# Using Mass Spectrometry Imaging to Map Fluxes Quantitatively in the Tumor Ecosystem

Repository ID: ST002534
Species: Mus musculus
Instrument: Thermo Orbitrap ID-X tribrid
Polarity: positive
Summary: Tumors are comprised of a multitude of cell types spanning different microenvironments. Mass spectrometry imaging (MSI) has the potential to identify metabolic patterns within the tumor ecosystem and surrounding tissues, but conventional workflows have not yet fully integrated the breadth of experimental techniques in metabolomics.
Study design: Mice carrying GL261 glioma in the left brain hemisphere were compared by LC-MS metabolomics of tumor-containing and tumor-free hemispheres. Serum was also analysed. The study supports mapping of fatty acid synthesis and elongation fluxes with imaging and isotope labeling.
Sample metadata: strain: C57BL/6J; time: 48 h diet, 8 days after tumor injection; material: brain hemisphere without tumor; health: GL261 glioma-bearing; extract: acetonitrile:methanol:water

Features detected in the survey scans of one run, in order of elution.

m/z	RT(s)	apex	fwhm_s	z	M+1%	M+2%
193.998	873	5.0e4	50	-	-	-
146.980	873	3.7e4	66	-	-	-
171.113	873	3.2e4	20	-	-	-
235.966	873	2.5e4	121	-	-	-
236.950	873	1.7e4	125	-	-	-
112.051	873	8.2e3	22	-	-	-
393.920	873	7.7e3	123	-	-	-
84.044	873	6.1e3	28	-	-	-
163.133	873	5.5e3	26	-	-	-
128.071	873	4.9e3	18	-	-	-
113.071	873	4.6e3	32	-	-	-
125.071	873	4.6e3	18	-	-	-
173.081	873	3.9e3	38	-	-	-
134.012	873	3.7e3	20	-	-	-
110.060	873	3.4e3	28	-	-	-
151.096	873	3.3e3	18	-	-	-
198.001	873	3.0e3	24	-	-	-
132.077	873	2.8e3	12	-	-	-
148.060	873	2.7e3	10	-	-	-
218.940	873	2.3e3	100	-	-	-
86.060	875	9.4e3	91	-	-	-
190.107	875	7.4e3	36	-	-	-
158.154	875	6.6e3	32	-	-	-
111.055	875	4.4e3	22	-	-	-
155.070	875	2.8e3	96	-	-	-
704.863	877	6.0e3	109	-	-	-
728.808	877	4.7e3	85	-	-	-
126.066	877	2.4e3	24	-	-	-
177.975	879	1.1e4	72	-	-	-
157.028	879	7.2e3	18	-	-	-
100.076	879	7.2e3	64	-	-	-
139.123	879	5.0e3	30	-	-	-
116.071	879	4.9e3	12	-	-	-
89.060	879	4.8e3	22	-	-	-
105.055	879	3.5e3	22	-	-	-
142.086	879	2.5e3	117	-	-	-
100.112	879	2.4e3	8	-	-	-
552.857	881	1.1e4	115	-	-	-
116.002	881	6.1e3	8	-	-	-
128.071	881	4.0e3	24	-	-	-
109.076	881	3.9e3	54	-	-	-
638.777	881	2.5e3	74	-	-	-
352.929	883	1.5e4	56	-	-	-
91.029	883	6.8e3	26	-	-	-
202.925	883	5.0e3	34	-	-	-
137.050	883	4.1e3	26	-	-	-
132.065	883	3.7e3	34	-	-	-
123.100	883	3.5e3	12	-	-	-
152.082	883	3.1e3	28	-	-	-
136.076	883	3.1e3	28	-	-	-
159.061	883	2.8e3	56	-	-	-
114.091	885	6.5e3	20	-	-	-
72.081	885	4.6e3	16	-	-	-
98.060	885	3.0e3	28	-	-	-
278.980	885	2.9e3	76	-	-	-
200.957	885	2.8e3	76	-	-	-
178.975	887	1.4e4	85	-	-	-
99.055	887	4.7e3	14	-	-	-
151.061	887	3.7e3	10	-	-	-
123.080	887	3.6e3	14	-	-	-
278.906	887	3.0e3	70	-	-	-
116.002	889	5.2e3	10	-	-	-
159.113	889	3.4e3	50	-	-	-
123.040	889	2.9e3	52	-	-	-
132.077	889	2.7e3	20	-	-	-
376.893	891	2.1e4	121	-	-	-
161.050	891	8.7e3	22	-	-	-
277.972	891	7.1e3	24	-	-	-
134.012	891	4.9e3	26	-	-	-
137.050	891	4.0e3	42	-	-	-
152.071	891	3.0e3	14	-	-	-
100.076	893	6.6e3	8	-	-	-
128.954	893	6.0e3	18	-	-	-
99.055	893	4.2e3	10	-	-	-
115.087	893	3.1e3	34	-	-	-
126.066	893	2.6e3	65	-	-	-
335.925	893	2.3e3	105	-	-	-
97.991	895	3.9e3	12	-	-	-
105.070	895	2.8e3	34	-	-	-
86.096	895	2.5e3	10	-	-	-
112.051	897	7.7e3	20	-	-	-
191.091	897	6.5e3	44	-	-	-
111.055	897	4.4e3	12	-	-	-
123.100	897	4.0e3	14	-	-	-
170.118	897	3.5e3	14	-	-	-
138.034	897	2.9e3	24	-	-	-
120.024	899	6.8e3	48	-	-	-
84.044	899	6.3e3	18	-	-	-
139.018	899	5.3e3	20	-	-	-
102.055	899	4.4e3	28	-	-	-
151.061	899	3.2e3	24	-	-	-
280.121	901	6.1e3	38	-	-	-
80.049	901	5.9e3	24	-	-	-
144.066	901	4.5e3	68	-	-	-
237.937	901	2.3e3	80	-	-	-
110.071	901	2.3e3	14	-	-	-
198.149	901	2.3e3	101	-	-	-
81.045	903	1.0e4	30	-	-	-
91.029	903	7.9e3	36	-	-	-
131.118	903	7.7e3	8	-	-	-
157.028	903	7.0e3	20	-	-	-
190.107	903	6.1e3	32	-	-	-
116.002	903	5.3e3	14	-	-	-
116.071	903	4.4e3	24	-	-	-
96.044	903	3.7e3	18	-	-	-
151.096	903	3.3e3	16	-	-	-
105.070	903	2.8e3	12	-	-	-
129.066	903	2.5e3	83	-	-	-
143.040	905	4.7e3	86	-	-	-
126.055	905	4.7e3	62	-	-	-
130.967	905	4.7e3	50	-	-	-
72.081	905	4.1e3	14	-	-	-
74.060	905	4.1e3	16	-	-	-
95.060	905	4.1e3	18	-	-	-
132.077	905	3.7e3	10	-	-	-
750.805	905	3.4e3	54	-	-	-
170.117	905	3.1e3	14	-	-	-
105.055	905	3.0e3	12	-	-	-
109.076	905	2.9e3	36	-	-	-
414.862	905	2.9e3	147	-	-	-
299.004	905	2.6e3	98	-	-	-
122.096	907	5.1e4	74	-	-	-
128.954	907	6.0e3	26	-	-	-
141.051	907	5.4e3	42	-	-	-
88.076	907	5.3e3	30	-	-	-
111.055	907	4.8e3	12	-	-	-
125.071	907	4.6e3	14	-	-	-
113.071	907	4.3e3	18	-	-	-
123.080	907	3.9e3	18	-	-	-
188.070	907	3.7e3	22	-	-	-
152.082	907	3.2e3	18	-	-	-
198.001	907	3.1e3	40	-	-	-
99.055	909	4.2e3	38	-	-	-
212.092	911	4.8e4	28	-	-	-
198.950	911	2.8e4	8	-	-	-
114.091	911	7.0e3	24	-	-	-
220.932	911	5.1e3	36	-	-	-
374.910	911	4.8e3	78	-	-	-
102.055	911	4.3e3	22	-	-	-
134.012	911	3.9e3	32	-	-	-
147.113	911	3.5e3	12	-	-	-
396.891	911	3.1e3	22	-	-	-
456.909	911	2.5e3	87	-	-	-
550.881	913	2.8e4	117	-	-	-
74.096	913	2.8e4	16	-	-	-
130.050	913	4.3e3	30	-	-	-
103.075	913	4.0e3	18	-	-	-
726.845	915	7.8e3	115	-	-	-
111.055	915	4.3e3	12	-	-	-
105.055	915	3.5e3	26	-	-	-
91.054	915	3.4e3	34	-	-	-
152.082	915	3.2e3	8	-	-	-
115.087	915	3.0e3	22	-	-	-
98.060	915	2.7e3	20	-	-	-
125.107	915	2.6e3	34	-	-	-
528.899	917	2.0e4	117	-	-	-
352.928	917	2.0e4	26	-	-	-
552.845	917	1.5e4	115	-	-	-
161.050	917	9.5e3	36	-	-	-
173.477	917	9.1e3	18	-	-	-
157.028	917	6.6e3	16	-	-	-
84.044	917	6.1e3	34	-	-	-
277.972	917	5.8e3	12	-	-	-
163.133	917	5.3e3	36	-	-	-
80.049	917	5.1e3	14	-	-	-
95.060	917	5.1e3	22	-	-	-
159.113	917	3.3e3	16	-	-	-
172.116	917	3.2e3	34	-	-	-
155.070	917	2.9e3	28	-	-	-
100.076	919	8.8e3	30	-	-	-
116.002	919	5.6e3	16	-	-	-
97.991	919	3.1e3	10	-	-	-
612.824	919	2.9e3	42	-	-	-
572.849	919	2.5e3	61	-	-	-
126.055	921	5.0e3	26	-	-	-
195.123	921	4.6e3	95	-	-	-
100.024	921	2.8e3	78	-	-	-
614.807	921	2.6e3	70	-	-	-
116.143	921	2.3e3	10	-	-	-
113.071	923	4.7e3	16	-	-	-
126.091	923	3.0e3	48	-	-	-
152.071	923	2.7e3	18	-	-	-
190.107	925	6.2e3	14	-	-	-
83.060	925	5.4e3	36	-	-	-
116.071	925	5.3e3	30	-	-	-
202.924	925	5.1e3	28	-	-	-
122.096	927	6.2e4	22	1	7	-
177.975	927	1.1e4	34	-	-	-
139.123	927	5.6e3	50	-	-	-
113.107	927	4.6e3	72	-	-	-
220.932	927	4.4e3	8	-	-	-
89.060	927	4.3e3	14	-	-	-
143.040	927	4.0e3	24	-	-	-
97.991	927	3.8e3	26	-	-	-
75.100	927	2.9e3	30	-	-	-
110.071	927	2.4e3	22	-	-	-
392.915	927	2.3e3	71	-	-	-
103.956	929	6.0e3	42	-	-	-
103.075	929	4.9e3	16	-	-	-
80.049	929	4.4e3	14	-	-	-
145.985	929	4.4e3	22	-	-	-
170.117	929	3.5e3	10	-	-	-
118.065	929	2.6e3	38	-	-	-
114.091	931	8.2e3	14	-	-	-
88.076	931	5.3e3	10	-	-	-
616.795	931	3.9e3	93	-	-	-
100.112	931	3.6e3	24	-	-	-
110.060	931	3.6e3	32	-	-	-
173.081	931	3.4e3	14	-	-	-
612.811	931	2.7e3	91	-	-	-
352.928	933	1.5e4	16	-	-	-
130.050	933	3.9e3	14	-	-	-
113.071	933	3.7e3	10	-	-	-
146.980	937	5.6e4	14	-	-	-
98.984	937	2.8e4	36	-	-	-
146.979	937	1.0e4	18	-	-	-
102.055	937	4.8e3	20	-	-	-
170.117	937	4.0e3	12	-	-	-
86.096	937	4.0e3	18	-	-	-
159.113	937	3.4e3	20	-	-	-
110.071	937	3.0e3	14	-	-	-
105.070	937	2.8e3	12	-	-	-
115.086	937	2.7e3	8	-	-	-
193.998	939	4.3e4	44	-	-	-
91.029	939	8.0e3	18	-	-	-
199.180	939	3.9e3	71	-	-	-
114.055	939	3.4e3	14	-	-	-
81.045	941	1.0e4	16	-	-	-
139.018	941	5.4e3	20	-	-	-
188.070	941	5.2e3	18	-	-	-
84.081	941	2.4e3	12	-	-	-
177.975	943	1.0e4	16	-	-	-
158.154	943	7.3e3	44	-	-	-
113.071	943	5.8e3	14	-	-	-
89.060	943	5.7e3	18	-	-	-
170.117	943	5.2e3	12	-	-	-
116.071	943	5.0e3	12	-	-	-
141.051	943	4.7e3	36	-	-	-
105.954	943	3.8e3	24	-	-	-
91.054	943	3.7e3	16	-	-	-
97.076	943	3.2e3	53	-	-	-
116.143	943	2.8e3	26	-	-	-
112.051	945	8.2e3	18	-	-	-
72.081	945	6.8e3	24	-	-	-
132.066	945	3.4e3	48	-	-	-
154.123	945	3.4e3	38	-	-	-
130.050	945	3.3e3	8	-	-	-
90.055	945	3.1e3	24	-	-	-
121.966	947	5.9e4	10	-	-	-
123.080	947	5.6e3	26	-	-	-
99.055	947	5.0e3	12	-	-	-
100.112	947	3.4e3	18	-	-	-
98.060	947	2.6e3	26	-	-	-
188.070	948	7.3e3	8	-	-	-
566.846	948	3.6e3	28	-	-	-
214.099	948	2.5e3	101	-	-	-
377.936	948	2.5e3	117	-	-	-
220.931	950	5.2e3	8	-	-	-
139.123	952	1.1e4	24	-	-	-
614.807	952	2.3e3	14	-	-	-
95.060	954	7.3e3	26	-	-	-
